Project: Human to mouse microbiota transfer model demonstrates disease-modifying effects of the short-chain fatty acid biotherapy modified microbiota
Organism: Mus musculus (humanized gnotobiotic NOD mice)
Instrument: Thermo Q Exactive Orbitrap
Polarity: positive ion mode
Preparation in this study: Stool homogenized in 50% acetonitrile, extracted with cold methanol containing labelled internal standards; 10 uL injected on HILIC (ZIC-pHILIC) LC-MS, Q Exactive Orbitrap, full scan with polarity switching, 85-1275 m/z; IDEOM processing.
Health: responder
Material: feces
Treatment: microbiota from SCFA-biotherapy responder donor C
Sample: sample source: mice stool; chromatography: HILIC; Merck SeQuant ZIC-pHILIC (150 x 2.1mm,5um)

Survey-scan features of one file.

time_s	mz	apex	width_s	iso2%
550	278.114	1.7e6	20	-
550	333.164	1.2e6	27	-
550	165.076	1.1e6	14	-
551	274.129	4.6e6	57	-
551	467.251	4.0e6	20	-
551	308.136	3.6e6	20	-
551	313.176	1.4e6	33	-
551	208.083	1.3e6	40	-
551	361.139	1.0e6	48	-
552	150.113	2.3e6	16	-
552	295.165	1.1e6	28	-
553	159.077	2.9e6	16	-
553	264.123	1.1e6	47	-
553	322.143	1.0e6	17	-
554	216.070	2.3e6	15	-
554	203.092	2.3e6	49	-
554	220.083	1.6e6	16	-
554	218.139	1.5e6	22	-
554	233.060	1.1e6	14	-
554	186.124	1.0e6	20	-
555	326.122	4.8e6	51	-
555	336.192	3.7e6	25	-
555	293.186	3.1e6	18	-
555	213.087	2.7e6	20	-
555	257.150	2.6e6	16	-
555	280.202	1.8e6	13	-
555	220.108	1.4e6	36	-
555	329.183	1.1e6	28	-
555	370.150	1.0e6	6	-
555	338.171	3.5e6	13	-
555	300.158	1.0e6	9	-
555	318.155	1.0e6	33	-
556	372.187	2.4e6	12	-
556	334.129	1.5e6	30	-
556	234.044	1.0e6	59	-
556	286.107	1.0e6	20	-
557	184.061	5.0e6	16	-
557	286.142	4.3e6	17	-
557	99.044	3.8e6	19	-
557	616.187	3.4e6	65	-
